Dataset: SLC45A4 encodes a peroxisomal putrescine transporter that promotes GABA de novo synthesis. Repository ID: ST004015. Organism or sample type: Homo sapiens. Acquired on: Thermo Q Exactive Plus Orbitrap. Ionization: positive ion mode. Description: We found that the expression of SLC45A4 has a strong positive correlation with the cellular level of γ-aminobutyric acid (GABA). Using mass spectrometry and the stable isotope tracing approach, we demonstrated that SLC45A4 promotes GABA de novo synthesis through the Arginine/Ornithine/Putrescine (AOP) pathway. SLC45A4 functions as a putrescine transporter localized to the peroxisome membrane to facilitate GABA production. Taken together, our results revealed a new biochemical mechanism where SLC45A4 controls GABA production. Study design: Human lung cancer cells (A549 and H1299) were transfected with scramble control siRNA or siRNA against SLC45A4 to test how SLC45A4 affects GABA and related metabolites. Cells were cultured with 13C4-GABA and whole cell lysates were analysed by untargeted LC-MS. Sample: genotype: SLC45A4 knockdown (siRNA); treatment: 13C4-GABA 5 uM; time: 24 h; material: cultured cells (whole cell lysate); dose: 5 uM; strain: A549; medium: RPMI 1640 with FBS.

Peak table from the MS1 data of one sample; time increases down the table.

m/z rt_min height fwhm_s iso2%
284.331 2.10 1.8e5 4 -
326.378 2.10 1.8e5 4 -
300.201 2.10 1.7e5 5 -
717.588 2.10 1.5e5 4 -
522.354 2.10 1.5e5 3 -
690.541 2.10 1.3e5 4 -
628.537 2.10 1.2e5 5 -
728.557 2.10 1.2e5 4 -
304.285 2.10 1.1e5 5 -
274.273 2.10 1.1e5 7 -
334.338 2.10 1.0e5 4 -
809.646 2.10 8.6e4 4 -
862.630 2.10 8.5e4 4 -
722.510 2.10 7.9e4 5 -
805.554 2.10 7.7e4 5 -
780.587 2.10 7.6e4 4 -
290.269 2.10 7.2e4 6 -
237.196 2.10 6.7e4 5 -
434.339 2.10 6.4e4 3 -
807.634 2.10 6.4e4 3 -
352.132 2.10 6.2e4 2 -
702.504 2.10 5.9e4 4 -
802.629 2.10 5.4e4 2 -
398.761 2.10 5.2e4 4 -
140.107 2.10 5.2e4 7 -
476.306 2.10 4.6e4 4 -
716.521 2.11 2.7e5 5 -
753.560 2.11 2.7e5 4 -
814.631 2.11 2.5e5 5 -
832.583 2.11 2.4e5 5 -
256.175 2.11 2.3e5 5 -
792.587 2.11 2.3e5 4 -
742.535 2.11 2.1e5 5 -
772.619 2.11 2.1e5 5 -
415.425 2.11 2.0e5 4 -
345.327 2.11 1.9e5 4 -
702.539 2.11 1.7e5 5 -
335.346 2.11 1.6e5 5 -
792.552 2.11 1.5e5 4 -
690.505 2.11 1.4e5 5 -
700.526 2.11 1.2e5 4 -
816.621 2.11 9.1e4 5 -
876.559 2.11 8.7e4 3 -
388.253 2.11 8.7e4 4 -
650.438 2.11 8.6e4 4 -
214.253 2.11 8.1e4 4 -
482.324 2.11 7.7e4 2 -
572.334 2.11 7.6e4 3 -
160.042 2.11 7.6e4 4 -
740.555 2.11 7.4e4 5 -
830.565 2.11 7.4e4 6 -
792.620 2.11 6.8e4 7 -
184.073 2.11 6.8e4 3 -
482.287 2.11 6.6e4 3 -
801.618 2.11 6.4e4 4 -
298.096 2.11 2.4e5 6 -
770.602 2.11 2.2e5 5 -
239.148 2.11 2.1e5 5 -
241.203 2.11 1.9e5 4 -
300.289 2.11 1.9e5 5 -
244.263 2.11 1.7e5 5 -
401.410 2.11 1.5e5 4 -
333.334 2.11 1.1e5 4 -
158.190 2.11 9.2e4 4 -
550.349 2.11 9.2e4 5 -
309.126 2.11 8.9e4 5 -
674.510 2.11 8.0e4 4 -
860.613 2.11 7.4e4 3 -
256.299 2.11 7.4e4 4 -
791.612 2.11 7.3e4 5 -
112.112 2.11 6.7e4 20 -
727.540 2.11 6.3e4 4 -
558.318 2.11 5.9e4 2 -
466.329 2.11 5.3e4 3 -
438.297 2.11 5.2e4 3 -
627.534 2.12 2.5e5 4 -
728.519 2.12 2.5e5 5 -
813.619 2.12 1.9e5 4 -
729.589 2.12 1.7e5 4 -
804.551 2.12 1.2e5 5 -
343.295 2.12 1.2e5 4 -
344.227 2.12 1.2e5 5 -
864.646 2.12 1.1e5 4 -
787.663 2.12 9.5e4 4 -
799.666 2.12 8.9e4 4 -
840.572 2.12 8.0e4 5 -
835.665 2.12 8.0e4 5 -
693.527 2.12 7.8e4 4 -
743.574 2.12 7.8e4 5 -
186.221 2.12 7.7e4 3 -
222.232 2.12 7.5e4 6 -
432.279 2.12 7.1e4 5 -
836.543 2.12 6.9e4 6 -
373.378 2.12 4.8e4 3 -
790.559 2.12 2.5e5 5 -
812.543 2.12 2.4e5 5 -
818.636 2.12 2.3e5 6 -
785.648 2.12 2.0e5 5 -
387.394 2.12 1.2e5 5 -
391.777 2.12 1.0e5 6 -
